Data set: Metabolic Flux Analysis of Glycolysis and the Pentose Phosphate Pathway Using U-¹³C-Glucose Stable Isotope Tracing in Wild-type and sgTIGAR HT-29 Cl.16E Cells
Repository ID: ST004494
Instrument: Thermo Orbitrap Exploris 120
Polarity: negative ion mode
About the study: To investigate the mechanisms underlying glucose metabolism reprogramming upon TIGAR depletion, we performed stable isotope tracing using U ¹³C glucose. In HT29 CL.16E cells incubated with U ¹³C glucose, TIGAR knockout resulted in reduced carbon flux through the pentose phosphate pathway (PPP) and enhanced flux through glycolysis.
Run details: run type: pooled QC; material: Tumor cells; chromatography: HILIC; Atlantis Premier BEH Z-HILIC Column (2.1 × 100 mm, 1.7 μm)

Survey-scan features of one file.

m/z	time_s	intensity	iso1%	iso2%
119.9470	13	3.1e5	-	-
119.9470	15	3.4e5	-	-
116.9286	16	4.7e5	-	-
143.9915	16	4.0e5	-	-
168.9894	17	9.3e5	-	-
143.9915	17	3.9e5	-	-
143.9915	18	4.0e5	-	-
119.9470	19	3.3e5	-	-
143.9915	19	4.0e5	-	-
116.9286	20	8.5e5	-	-
655.4217	20	6.9e5	35	-
915.5990	20	4.3e5	62	21
585.3287	20	2.7e5	41	-
436.9517	20	1.9e5	-	-
489.2774	21	1.4e6	-	-
543.2964	21	1.3e6	42	-
623.0648	21	1.3e6	34	95
443.2475	21	1.2e6	24	-
243.8993	21	1.1e6	-	-
407.2955	21	9.8e5	34	-
165.0409	21	9.6e5	-	-
555.2856	21	8.2e5	33	-
611.0631	21	6.7e5	27	-
425.3062	21	5.7e5	36	-
149.0096	21	4.2e5	-	-
661.4391	21	4.2e5	59	-
627.0586	21	3.3e5	47	-
293.1756	21	3.2e5	-	-
656.9468	21	2.6e5	-	-
463.0122	21	2.2e5	-	-
244.8972	21	2.1e5	-	-
171.8853	21	2.1e5	-	-
534.2626	21	2.1e5	-	-
325.2174	21	2.0e5	-	-
465.0091	21	2.0e5	-	-
848.5349	21	1.6e6	51	15
242.1762	21	8.5e5	-	-
297.0471	21	5.9e5	-	-
373.0451	21	5.5e5	-	-
862.4453	21	5.4e5	53	-
